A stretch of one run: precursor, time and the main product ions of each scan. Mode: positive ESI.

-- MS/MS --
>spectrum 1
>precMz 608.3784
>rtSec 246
591.3655	2976
591.1869	2749
332.1016	2900
293.1859	2993
292.0948	6084
279.1304	4954
259.1056	2825
245.1076	6250
233.1182	2656
231.1070	4087
187.1017	6611
177.1100	4519
156.0726	2673
136.0739	3333
133.0836	10000
132.1020	2673
129.1003	3352
110.0706	3352

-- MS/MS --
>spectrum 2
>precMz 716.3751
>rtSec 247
716.3743	4766
585.2819	7876
567.2684	3770
486.2123	5273
468.2084	3560
458.2198	4478
438.2329	3599
415.1775	2671
357.1694	3789
329.1764	3020
316.1099	10000
229.1151	3479
228.1301	6040
201.1202	3250
187.0685	9858
171.1102	6919
143.1152	5923
132.0999	2781

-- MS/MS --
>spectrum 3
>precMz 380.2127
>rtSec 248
280.1665	434
279.1667	1052
247.1426	316
244.0935	292
233.1540	427
221.1234	956
220.1463	403
219.1460	2413
215.1334	297
191.0697	302
187.1409	333
186.0879	620
177.1067	309
176.1043	1935
132.1010	319
121.0821	793
120.0796	10000
103.0537	498

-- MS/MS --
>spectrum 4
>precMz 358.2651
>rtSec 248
356.1866	1356
312.1231	1661
246.1869	1703
245.1813	6709
237.0927	1937
230.0713	1345
227.1705	1825
226.0887	1560
200.1796	1907
199.1772	10000
197.0962	2029
171.1095	1549
161.0546	1376
152.0647	1448
137.0760	1356
130.0680	1764
126.0910	2751
120.0783	2825

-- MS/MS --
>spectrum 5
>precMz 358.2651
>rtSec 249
257.1206	2133
245.1831	3008
242.0774	1841
227.1689	1818
212.1219	2491
199.1762	7993
199.0812	2009
197.0972	10000
196.0955	7866
195.0836	1785
186.1456	1841
181.0663	2312
168.1394	1818
168.0962	1841
156.0709	2087
150.0357	2661
136.0736	2458
126.0889	1841

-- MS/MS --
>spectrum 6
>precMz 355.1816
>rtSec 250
212.0901	522
199.1770	371
199.0780	415
198.0733	2371
197.0969	1112
196.0941	10000
184.0565	412
181.1655	368
180.0633	3247
170.0799	696
166.0475	468
152.0687	499
148.0384	562
138.0533	1726
137.0787	378
136.0734	1512
126.0907	833
120.0786	368

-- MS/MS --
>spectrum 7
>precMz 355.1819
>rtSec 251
237.1542	400
212.0886	525
199.1777	472
199.0773	405
198.0723	1720
197.0973	1265
196.0939	10000
184.0561	361
181.0667	310
180.0632	2937
170.0787	354
166.0842	624
166.0476	980
152.0681	820
138.0530	1422
137.0790	593
136.0736	667
126.0894	542

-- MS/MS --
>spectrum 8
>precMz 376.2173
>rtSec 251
374.1748	1396
279.1644	1604
264.1390	963
263.1369	2260
249.1279	887
233.1621	903
229.1499	1356
218.0772	903
217.1306	852
213.1571	1200
188.0668	1185
185.1624	4946
184.1293	812
174.0589	943
166.0854	1699
158.0919	812
146.0576	1301
120.0795	10000

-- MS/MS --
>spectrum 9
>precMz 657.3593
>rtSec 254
657.3611	10000
655.2743	1005
393.1736	1042
347.1532	2932
344.1744	966
333.1367	1359
332.1466	846
331.1586	1135
263.0993	950
235.1380	917
229.1490	1654
182.0795	3083
180.0998	1141
171.1072	846
164.0698	2725
155.0711	1196
136.0731	2014
102.0527	884

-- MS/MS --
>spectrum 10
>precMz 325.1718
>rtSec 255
182.0781	1675
165.0715	960
164.0688	10000
137.0772	637
136.0740	6318
126.0897	390

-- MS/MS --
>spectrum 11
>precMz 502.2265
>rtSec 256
485.2009	1124
361.1779	775
326.1166	1169
310.1504	744
309.1407	4849
274.0847	817
267.1304	859
263.1375	1033
256.0726	996
230.1515	859
229.1512	10000
229.0598	726
188.0677	836
182.0766	1027
167.0807	1082
164.0679	1559
159.0896	848
159.0567	1045

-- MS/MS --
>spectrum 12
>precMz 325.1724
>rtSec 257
198.0979	259
197.0975	319
182.1139	403
182.0804	1622
165.0706	992
164.0683	10000
148.0773	207
137.0779	483
136.0742	6191
130.0631	244
126.0909	481
122.0596	202
120.0818	299
110.0588	348
105.0276	215

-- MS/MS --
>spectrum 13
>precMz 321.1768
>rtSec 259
321.1739	958
276.1607	656
234.1078	578
215.1156	683
197.0955	1265
196.0931	10000
181.1042	566
180.0992	1117
178.0849	1210
168.1008	558
164.0664	760
150.0904	1078
138.0864	714
137.0775	562
136.0745	2040
126.0882	690
122.0949	981
108.0806	2815

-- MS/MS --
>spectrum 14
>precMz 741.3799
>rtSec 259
741.3788	10000
739.3704	674
739.3276	695
739.2726	888
398.1629	630
331.1294	561
263.1382	529
245.1874	698
238.1147	569
235.1085	529
219.1035	537
215.1347	537
199.0709	610
182.0763	715
180.1013	670
155.0797	666
136.0719	642
129.1014	755

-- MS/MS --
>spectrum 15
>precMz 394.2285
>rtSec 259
352.1691	467
351.1670	10000
235.1054	305
234.1079	415
191.0863	200
190.0838	6655
164.0681	1345
162.0890	376
146.0936	454
144.0789	498
131.0708	286
130.0637	356
118.0634	1174
117.0682	372

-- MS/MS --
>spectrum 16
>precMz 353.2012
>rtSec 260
197.0963	1240
196.0937	10000
180.0610	422
164.0661	224
137.0785	416
136.0735	1395
126.0886	255

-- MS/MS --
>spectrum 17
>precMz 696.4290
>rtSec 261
567.1943	2080
416.1931	1824
398.1707	2849
397.1698	10000
373.1380	3247
352.1654	1681
351.1630	6665
301.1777	1724
258.0980	3191
250.1444	1880
229.1489	4045
201.1252	1965
190.0828	2393
180.0961	2307
159.0885	1752
155.0710	2023
133.0844	3618
126.0869	1965

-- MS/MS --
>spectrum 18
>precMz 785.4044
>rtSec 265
785.4026	10000
783.3298	1156
783.2927	996
769.2627	773
422.1764	727
397.1712	1317
357.1776	715
352.1626	807
289.1505	842
244.0881	967
215.1348	887
205.0965	727
201.1266	710
180.0979	1448
155.0696	704
141.0550	847
136.0726	876
127.0406	830

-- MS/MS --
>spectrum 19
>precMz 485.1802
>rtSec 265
363.1598	1991
336.1360	1899
319.1083	3108
281.1227	4626
263.1158	1864
249.0993	1567
243.1289	3123
215.1347	3989
190.0919	1921
188.0703	1780
180.0985	3115
170.0563	1603
159.0912	1991
157.0736	1532
152.0685	3198
150.0522	10000
134.0580	1772
130.0637	2810

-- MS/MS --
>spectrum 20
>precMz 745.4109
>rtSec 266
745.4145	10000
743.3641	875
743.3240	1125
742.3801	1080
388.1408	776
331.1645	875
317.1864	776
305.1795	759
293.1826	997
245.1083	1064
229.1542	753
215.1401	1290
205.0985	881
180.0984	1541
156.0737	892
155.0716	1801
141.0593	798
120.0795	969

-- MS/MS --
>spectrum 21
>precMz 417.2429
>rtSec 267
301.1484	3162
295.1252	1956
258.1585	2448
232.1227	2168
230.1092	1843
229.1507	2737
187.0831	1921
180.0983	4155
170.0586	3599
159.0901	10000
144.0797	2771
143.1146	1989
141.0983	2123
132.0787	4580
130.0613	2346
127.0854	4336
120.0782	2112
99.0902	1921

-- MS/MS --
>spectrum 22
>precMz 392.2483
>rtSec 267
374.2424	3232
357.2136	5605
351.1641	4727
245.0906	2391
234.1089	2087
232.1301	10000
200.0904	2151
194.1131	3628
192.0982	2871
190.0846	3167
181.1020	2031
180.0988	6992
168.0995	7554
160.0896	1995
159.0897	3665
150.0911	1948
120.0793	2808
108.0788	1625

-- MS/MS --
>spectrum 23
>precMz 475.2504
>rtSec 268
475.2502	10000
415.2285	561
351.1677	556
350.1675	2059
349.1484	472
347.1563	314
290.1471	724
229.1530	641
219.1485	388
183.0742	1462
181.1024	891
180.1000	5981
172.0800	322
171.0745	1140
153.0640	385
136.0733	435
125.0693	1384
120.0807	844

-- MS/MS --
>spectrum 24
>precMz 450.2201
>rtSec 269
450.2225	4966
432.2577	4365
325.1331	9375
308.1075	5635
307.1257	7480
263.1367	6304
261.1177	4805
255.0657	6353
254.0636	6304
236.0520	5913
190.0470	4434
180.0987	9375
170.0550	6099
164.0692	4688
159.0896	10000
136.0733	8613
126.0910	4412
120.0802	5703

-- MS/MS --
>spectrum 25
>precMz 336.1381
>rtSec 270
336.1365	454
289.1498	672
272.1286	251
210.1104	340
182.0790	2307
180.0998	303
165.0731	213
164.0686	10000
152.0686	345
150.0541	433
140.1076	210
138.0904	661
136.0740	4136
126.0887	334
124.0742	385
122.0584	281
120.0806	285

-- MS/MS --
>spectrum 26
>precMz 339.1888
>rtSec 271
182.0789	1836
165.0730	1011
164.0695	10000
137.0774	449
136.0746	4751
126.0892	257

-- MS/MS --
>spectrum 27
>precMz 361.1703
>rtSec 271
361.1692	10000
359.1526	1841
346.1649	1396
301.1549	1372
270.1364	1372
238.1061	1444
205.0619	1492
204.0605	9639
203.0998	1541
195.0932	1456
180.1007	3550
179.1138	1637
148.0733	3298
147.1133	1492
141.1091	1781
129.0973	1469
126.0899	1613
120.0773	1997

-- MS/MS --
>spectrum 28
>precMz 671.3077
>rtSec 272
671.3035	3940
669.2888	1238
607.3054	1279
470.2556	1610
469.2526	2656
468.2472	1400
465.2208	1443
362.1768	1843
361.1707	10000
359.1543	1893
345.1736	2429
344.1690	9185
343.1618	7441
204.0609	1564
182.0806	2415
180.1011	2336
164.0677	1103
136.0730	1554

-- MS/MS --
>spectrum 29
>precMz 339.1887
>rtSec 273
182.0796	2200
165.0717	818
164.0694	10000
137.0778	388
136.0746	4341
126.0898	357

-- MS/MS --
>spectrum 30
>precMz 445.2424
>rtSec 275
318.1491	638
317.1479	1143
300.1357	371
299.1351	566
240.1252	238
181.1038	1078
180.1005	10000
173.1291	246
168.1006	367
151.0566	285
150.0536	1149
142.0688	533
141.0648	5293
138.0868	247
126.0908	423

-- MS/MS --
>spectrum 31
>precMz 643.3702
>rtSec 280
307.1903	295
306.1883	1917
305.1858	10000
287.1755	284
246.1675	367
245.1641	2023
182.0805	363
181.1045	981
180.1019	7642
168.1011	875
167.0896	540
166.0860	2698
164.0707	203
138.0908	738
124.0758	257

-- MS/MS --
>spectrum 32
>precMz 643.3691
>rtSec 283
353.1342	206
345.1820	302
337.1752	236
307.1877	261
306.1884	2615
306.1068	232
305.1851	10000
287.1782	220
246.1675	367
245.1625	2056
181.1044	897
180.1015	7070
168.0997	935
167.0892	382
166.0854	2815
162.0909	251
138.0905	964
108.0797	320

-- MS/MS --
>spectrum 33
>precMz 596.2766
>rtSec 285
473.2482	603
472.2444	2269
471.2684	378
470.2650	1260
346.1853	378
345.1810	1225
305.1852	545
294.0959	462
293.0980	1125
292.0964	10000
290.1328	352
274.0860	432
258.1061	256
228.0786	208
214.0639	204
200.0482	280
180.1016	1421
166.0864	383

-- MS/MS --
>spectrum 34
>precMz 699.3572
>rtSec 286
697.3204	3716
386.1826	1864
363.1485	1669
362.1819	1957
361.1732	10000
357.1718	2025
345.1390	2220
326.2114	2876
306.1875	2922
305.1860	6411
293.1872	1680
229.1528	2360
188.0703	1656
182.0803	1737
180.1001	8794
166.0854	2152
126.0896	1656
110.0710	2510

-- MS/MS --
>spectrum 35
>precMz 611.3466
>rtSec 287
611.3467	8657
609.3315	1301
591.3187	392
487.2657	2026
486.2621	6211
485.2512	440
472.2729	389
471.2699	2686
470.2676	7378
469.2538	537
468.2511	536
466.2357	394
346.1853	1815
345.1826	10000
344.1732	3650
343.1667	2444
180.1018	759
166.0868	870

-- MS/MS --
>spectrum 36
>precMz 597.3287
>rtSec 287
597.3313	1434
473.2505	316
472.2445	1580
470.2676	701
346.1864	276
345.1812	1022
294.0943	567
293.1001	1334
292.0971	10000
274.0856	700
256.0761	396
246.0892	291
214.0650	454
200.0487	211
180.1024	1127

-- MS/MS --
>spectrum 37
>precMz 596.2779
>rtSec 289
594.3168	612
593.3401	637
473.2434	881
472.2463	2021
471.2743	662
470.2649	1587
346.1849	1094
345.1805	1981
307.1645	594
294.0959	722
293.1050	919
292.0963	10000
274.0865	837
258.1081	687
228.0786	644
206.1179	565
181.1035	687
180.1018	2500

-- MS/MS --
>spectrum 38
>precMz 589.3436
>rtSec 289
587.2353	2771
520.7478	2971
410.1594	2634
356.2160	3140
329.1573	2588
309.1181	2710
298.1356	2742
297.1281	2788
245.1159	2527
215.1453	4011
199.1850	3018
183.1511	3538
180.1023	10000
159.0949	2634
155.0745	3813
133.0870	3967
120.0805	3018
116.0747	2512

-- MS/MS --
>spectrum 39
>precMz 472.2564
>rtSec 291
472.2533	2201
470.2716	1256
348.1750	2004
347.1710	7046
345.1856	1877
289.1614	1256
200.0714	1141
199.1810	1864
182.0924	10000
180.1003	3882
170.0909	1173
168.0993	1173
166.0867	1237
164.0798	2715
156.0774	1370
136.0732	1832
130.0669	1306
110.0716	1192

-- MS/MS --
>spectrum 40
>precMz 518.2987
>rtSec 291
518.3008	2864
516.2626	1262
393.1903	1064
391.1963	1091
390.2083	1026
227.1206	1536
226.1193	10000
225.1229	3269
224.0920	1091
213.1267	1295
210.1211	1284
208.1103	1201
196.1078	3142
180.1023	3879
178.0989	1053
168.1046	1338
126.0887	1168
120.0792	1925

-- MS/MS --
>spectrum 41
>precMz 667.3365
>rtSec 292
667.3360	579
637.3154	833
636.3156	2385
635.3079	4980
510.2275	627
469.2505	642
468.2480	4380
467.2413	10000
466.2357	9834
452.2198	640
438.2056	1208
374.1825	620
373.1786	798
344.1745	938
343.1659	1958
300.1404	544
215.1395	813
180.1030	2573

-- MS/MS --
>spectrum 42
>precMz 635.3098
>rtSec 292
635.3095	2954
633.3416	3213
511.2236	822
510.2246	917
345.1770	1326
344.1745	6299
343.2130	754
343.1669	10000
329.1475	989
315.1632	685
307.1644	879
305.1882	682
229.1595	958
180.1032	1837
175.0771	648
168.1013	1015
166.0858	1166
156.0738	663

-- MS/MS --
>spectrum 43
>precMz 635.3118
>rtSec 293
635.3118	1295
633.3423	311
512.2408	457
511.2341	448
510.2262	507
469.2574	323
468.2458	207
467.2426	359
466.2393	293
345.1763	393
344.1721	3960
343.1671	10000
180.1033	381
166.0869	232

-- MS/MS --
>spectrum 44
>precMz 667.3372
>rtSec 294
636.3128	2527
635.3126	5693
511.2310	1195
510.2244	3523
500.2729	1461
499.2717	4570
498.2637	820
468.2469	3835
467.2427	8257
466.2357	10000
438.2071	2028
394.2122	693
374.1805	802
373.1800	3501
344.1758	699
343.1678	1410
343.1331	854
180.1013	939

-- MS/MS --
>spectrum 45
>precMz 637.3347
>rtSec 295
637.3325	5322
513.2477	806
512.2452	2739
471.2677	247
470.2657	1149
469.2626	4229
468.2541	456
346.1819	496
345.1803	5039
344.7863	267
344.1797	10000
343.1705	7915
329.1523	275
271.1466	433

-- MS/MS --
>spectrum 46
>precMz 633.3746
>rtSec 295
512.2447	1482
469.2618	2017
468.2541	287
345.1794	250
344.1786	10000
343.1695	4597
271.1472	220

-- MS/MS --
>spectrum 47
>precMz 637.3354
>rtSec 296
637.3322	4287
513.2477	588
512.2448	1768
470.2655	839
469.2617	2310
468.2535	339
346.1822	433
345.1802	3540
344.1790	10000
343.1699	5991
329.1525	229
271.1469	364

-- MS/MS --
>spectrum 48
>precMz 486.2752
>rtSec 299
486.2738	1896
484.2838	763
363.1937	348
362.1916	2139
361.1898	10000
360.1997	967
359.1993	2974
346.1508	362
345.1473	1141
344.1799	329
343.1772	1135
301.1658	237
196.1084	1432
182.0906	667
180.1025	669
178.0969	573
166.0877	323
126.0921	337

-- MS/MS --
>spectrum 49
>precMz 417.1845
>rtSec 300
294.1152	4758
275.1401	1512
272.1281	2014
234.1504	6387
234.0910	3071
215.1183	1332
206.1172	1345
189.0767	1633
188.0708	10000
181.1056	1251
180.1031	3762
174.1271	1674
168.1034	1639
166.0891	2825
146.0600	2336
130.0676	5674
108.0788	1225
107.0498	8301

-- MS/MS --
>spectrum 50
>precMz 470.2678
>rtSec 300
470.2692	4609
347.1877	362
346.1877	2208
346.1339	203
345.1838	10000
344.1739	870
327.1751	262
303.1724	416
285.1621	743
272.1536	258
180.1026	968
178.0867	315
167.0914	247
166.0871	1904
156.0791	305
152.0719	404
141.0677	320
126.0927	695

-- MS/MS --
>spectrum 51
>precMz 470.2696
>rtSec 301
470.2698	3726
346.1865	2490
346.1306	465
345.1842	10000
344.1761	2515
343.1689	409
303.1711	384
285.1623	1168
272.1546	255
180.1033	1087
178.0867	443
167.0905	355
166.0870	1753
156.0781	431
152.0715	320
126.0921	567
124.0773	276
110.0726	310

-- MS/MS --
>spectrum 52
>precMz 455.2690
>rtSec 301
455.2700	1578
414.3000	1255
332.1873	450
331.1846	2373
330.1840	10000
312.1732	438
294.1637	391
289.1747	411
288.1730	2642
272.1502	574
271.1460	2388
270.1633	388
180.1031	1541
178.0866	668
166.0856	371
165.1036	1232
163.0885	1285
134.0963	432

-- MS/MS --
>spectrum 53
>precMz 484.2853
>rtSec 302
484.2888	3804
362.1909	1836
361.1880	6704
360.1995	1656
359.1988	10000
345.1506	1755
344.1711	1231
343.1727	1312
317.1504	1128
196.1091	8521
184.1086	1019
180.1019	4016
178.0985	3027
166.0860	1898
164.0747	1231
156.0781	1024
126.0934	1497
110.0743	2054

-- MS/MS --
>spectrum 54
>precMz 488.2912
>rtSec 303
488.2907	1490
361.1919	255
345.1478	291
197.1119	1098
196.1097	10000
184.1096	614
180.1028	501
179.1006	289
178.0985	2399
168.1030	363
110.0724	650

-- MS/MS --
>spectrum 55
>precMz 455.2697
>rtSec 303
455.2723	935
331.1811	1588
330.1829	4333
288.1725	1072
271.1491	1736
230.0544	1133
229.0507	10000
185.0612	1334
181.1051	992
180.1028	7485
173.0642	621
168.1017	1101
166.0878	1218
166.0314	596
163.0874	903
157.0647	798
131.0884	674
126.0919	685

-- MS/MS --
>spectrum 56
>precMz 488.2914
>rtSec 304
488.2910	1364
361.1885	274
346.1436	241
345.1460	556
197.1128	925
196.1094	10000
184.1086	629
180.1026	1448
179.0991	228
178.0983	2646
168.1017	407
110.0723	585

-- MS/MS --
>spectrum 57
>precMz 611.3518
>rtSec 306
611.3488	538
595.3441	350
594.3427	1630
593.3400	4954
486.2636	390
470.2614	553
469.2580	2482
468.2553	10000
466.2368	251
345.1801	933
344.1766	3833
343.1684	1681
329.1521	510
301.1575	1069
289.1575	251
194.0820	334
180.1030	410

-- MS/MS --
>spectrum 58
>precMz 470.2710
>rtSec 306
470.2703	4590
347.1898	252
346.1874	1969
345.1849	10000
344.1752	602
303.1716	287
285.1611	477
272.1534	321
194.0818	233
180.1031	483
166.0875	1093
126.0923	504

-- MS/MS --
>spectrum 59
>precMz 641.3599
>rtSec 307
639.3337	716
638.3342	1167
592.3179	878
591.3245	1895
513.2404	726
499.2684	1233
498.2651	3562
486.2525	724
485.2503	2444
484.2479	10000
467.2372	2524
466.2390	2817
456.2516	615
345.1795	3057
344.1729	2629
343.1691	1027
194.0802	698
180.1029	1775

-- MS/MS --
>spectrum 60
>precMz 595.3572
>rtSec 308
595.3575	1271
593.3340	580
470.2754	1396
469.2894	870
438.2437	708
345.1989	470
344.2001	1077
305.1824	760
304.1746	1460
303.1731	10000
293.1835	521
292.1003	797
285.1586	450
217.0882	526
181.1057	526
180.1030	2590
177.1020	514
120.0816	575

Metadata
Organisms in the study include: Homo sapiens, Rattus norvegicus
Acquired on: maXis
Preparation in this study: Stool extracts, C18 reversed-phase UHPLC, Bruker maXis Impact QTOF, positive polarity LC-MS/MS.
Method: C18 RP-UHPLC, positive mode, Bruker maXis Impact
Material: stool
Dataset: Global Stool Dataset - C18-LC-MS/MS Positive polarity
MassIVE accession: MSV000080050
